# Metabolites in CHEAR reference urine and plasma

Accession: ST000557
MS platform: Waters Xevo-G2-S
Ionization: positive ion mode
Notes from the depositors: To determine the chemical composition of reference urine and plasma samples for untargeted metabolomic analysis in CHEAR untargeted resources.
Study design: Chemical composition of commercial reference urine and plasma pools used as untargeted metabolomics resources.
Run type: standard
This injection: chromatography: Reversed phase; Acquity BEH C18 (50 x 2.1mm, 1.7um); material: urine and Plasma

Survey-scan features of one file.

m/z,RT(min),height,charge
487.356,7.32,6.3e2,-
165.990,7.32,5.9e2,-
458.349,7.34,8.5e2,-
266.938,7.35,1.5e3,-
186.953,7.35,7.7e2,-
600.463,7.37,7.9e2,-
108.069,7.37,6.7e2,-
358.199,7.39,7.7e2,-
556.262,7.39,7.1e2,-
252.217,7.40,7.1e2,-
285.903,7.40,5.7e2,-
284.909,7.42,3.0e3,-
167.022,7.42,8.8e2,-
109.524,7.42,6.8e2,-
110.017,7.42,5.3e2,-
477.350,7.44,9.0e3,-
111.522,7.44,1.4e3,-
140.995,7.44,1.2e3,-
113.016,7.44,6.6e2,-
194.116,7.44,5.5e2,-
477.375,7.46,2.1e3,-
604.440,7.46,5.8e2,1
184.985,7.48,3.6e3,-
171.149,7.48,1.2e3,-
336.327,7.48,7.0e2,-
468.387,7.48,6.3e2,-
473.350,7.48,6.0e2,-
364.342,7.49,4.3e3,-
452.394,7.49,2.2e3,-
279.078,7.49,1.3e3,-
385.291,7.49,1.2e3,-
108.067,7.49,9.0e2,-
104.110,7.49,6.1e2,-
415.393,7.49,6.1e2,-
186.957,7.49,5.9e2,-
139.987,7.51,1.1e4,-
111.020,7.51,9.2e3,-
132.530,7.51,1.9e3,-
364.352,7.51,1.6e3,-
286.904,7.51,1.2e3,-
118.083,7.51,1.2e3,-
408.351,7.51,9.7e2,-
131.533,7.53,5.1e3,1
141.983,7.53,4.3e3,-
473.394,7.53,3.7e3,-
130.158,7.53,2.6e3,-
428.339,7.53,2.0e3,-
286.909,7.53,1.6e3,-
109.521,7.53,7.8e2,-
176.958,7.53,5.8e2,-
422.391,7.54,1.8e3,-
399.305,7.54,1.0e3,1
473.379,7.54,9.8e2,-
428.328,7.54,9.3e2,-
133.058,7.54,8.7e2,-
482.399,7.54,5.6e2,-
112.520,7.54,5.6e2,-
378.358,7.56,4.0e3,-
140.991,7.56,1.2e3,-
230.248,7.56,7.5e2,-
378.339,7.58,2.1e3,-
352.328,7.58,1.9e3,-
466.411,7.58,1.4e3,-
355.285,7.58,1.1e3,-
174.082,7.58,5.6e2,-
279.092,7.60,5.4e3,-
229.142,7.60,1.4e3,-
104.106,7.60,7.6e2,-
176.954,7.60,7.3e2,-
619.434,7.60,5.4e2,-
174.089,7.61,9.5e2,-
142.988,7.61,9.3e2,-
286.894,7.61,6.7e2,-
146.989,7.61,6.6e2,-
181.987,7.61,6.6e2,-
556.280,7.63,1.8e3,1
379.361,7.63,1.1e3,-
570.456,7.63,9.6e2,-
184.974,7.63,8.6e2,-
133.067,7.63,7.9e2,-
678.487,7.63,7.0e2,-
132.030,7.63,6.1e2,-
194.119,7.63,5.5e2,-
328.224,7.63,5.5e2,-
140.996,7.65,1.2e3,-
510.438,7.65,1.0e3,-
186.988,7.65,9.4e2,-
554.464,7.65,8.0e2,-
526.427,7.65,6.0e2,-
403.353,7.65,5.4e2,-
284.923,7.66,8.4e2,-
334.330,7.66,6.8e2,-
176.951,7.66,6.3e2,-
598.483,7.66,6.0e2,-
284.210,7.66,5.9e2,-
614.486,7.66,5.8e2,-
266.944,7.66,5.7e2,-
137.993,7.66,5.3e2,-
510.430,7.68,1.0e3,-
452.337,7.68,8.7e2,-
113.015,7.68,8.5e2,-
619.448,7.68,6.0e2,-
450.320,7.70,1.9e3,1
186.980,7.70,1.3e3,-
171.153,7.71,1.1e3,-
338.338,7.73,1.0e3,-
310.306,7.73,8.7e2,-
284.907,7.75,2.8e3,-
174.955,7.75,1.3e3,-
174.089,7.75,1.3e3,-
429.364,7.75,8.9e2,-
466.417,7.75,7.2e2,-
574.435,7.75,7.1e2,-
184.109,7.75,5.7e2,-
184.985,7.77,3.3e3,-
279.081,7.77,2.4e3,-
634.447,7.77,1.3e3,-
401.367,7.77,1.2e3,-
429.382,7.77,7.5e2,-
368.428,7.79,1.7e3,-
280.093,7.79,1.2e3,-
143.979,7.79,8.1e2,-
678.471,7.79,6.7e2,1
590.443,7.79,6.3e2,-
217.103,7.80,6.1e2,-
111.515,7.80,5.7e2,-
270.279,7.82,2.7e3,-
360.307,7.82,1.7e3,-
399.251,7.82,1.1e3,-
480.377,7.82,6.5e2,-
252.082,7.82,6.4e2,-
261.128,7.82,5.5e2,-
229.138,7.84,1.8e3,-
252.066,7.84,1.6e3,-
140.993,7.84,1.0e3,-
354.320,7.84,7.3e2,-
280.107,7.84,6.6e2,-
132.036,7.84,5.6e2,-
429.406,7.84,5.4e2,-
448.358,7.85,5.4e3,1
425.286,7.85,2.6e3,-
634.462,7.85,1.5e3,-
286.903,7.85,1.2e3,-
399.243,7.85,1.1e3,-
436.359,7.85,9.6e2,-
355.341,7.85,7.7e2,-
124.084,7.85,6.3e2,-
104.110,7.85,6.1e2,-
279.093,7.87,6.1e3,-
399.398,7.87,2.2e3,-
336.323,7.87,1.9e3,-
118.086,7.87,1.6e3,-
171.147,7.87,1.4e3,-
102.034,7.87,1.1e3,-
618.465,7.87,9.8e2,-
252.216,7.87,9.2e2,-
284.326,7.87,6.9e2,-
242.282,7.89,6.4e2,-
639.414,7.89,5.9e2,-
382.320,7.90,7.8e2,-
358.196,7.90,7.6e2,-
520.340,7.90,7.1e2,-
184.974,7.90,6.4e2,-
146.980,7.92,2.6e3,-
429.395,7.92,5.8e2,-
112.023,7.94,1.3e3,-
107.061,7.94,7.6e2,-
662.508,7.94,7.5e2,-
635.465,7.94,6.9e2,-
230.256,7.94,6.8e2,-
104.107,7.94,6.3e2,-
360.314,7.94,6.0e2,-
332.332,7.94,5.9e2,-
144.982,7.96,5.9e3,-
284.911,7.96,2.5e3,-
133.063,7.96,1.9e3,1
678.487,7.96,8.8e2,-
286.913,7.96,8.5e2,-
706.513,7.96,6.1e2,-
473.389,7.96,5.4e2,-
103.955,7.97,1.2e3,-
678.479,7.97,8.2e2,-
399.267,7.97,5.8e2,-
635.439,7.97,5.5e2,-
634.429,7.97,5.4e2,-
431.384,7.99,2.1e5,1
408.308,7.99,3.2e4,-
226.179,7.99,1.7e4,-
118.064,7.99,7.6e2,-
448.360,7.99,5.8e2,-
436.411,8.01,1.2e3,-
457.348,8.01,6.5e2,-
556.288,8.32,5.5e2,-
556.279,8.35,1.0e3,-
556.264,8.57,6.7e2,-
556.277,9.21,8.4e2,-
556.271,9.55,7.3e2,-
556.260,9.59,8.4e2,-
556.287,9.59,7.9e2,-
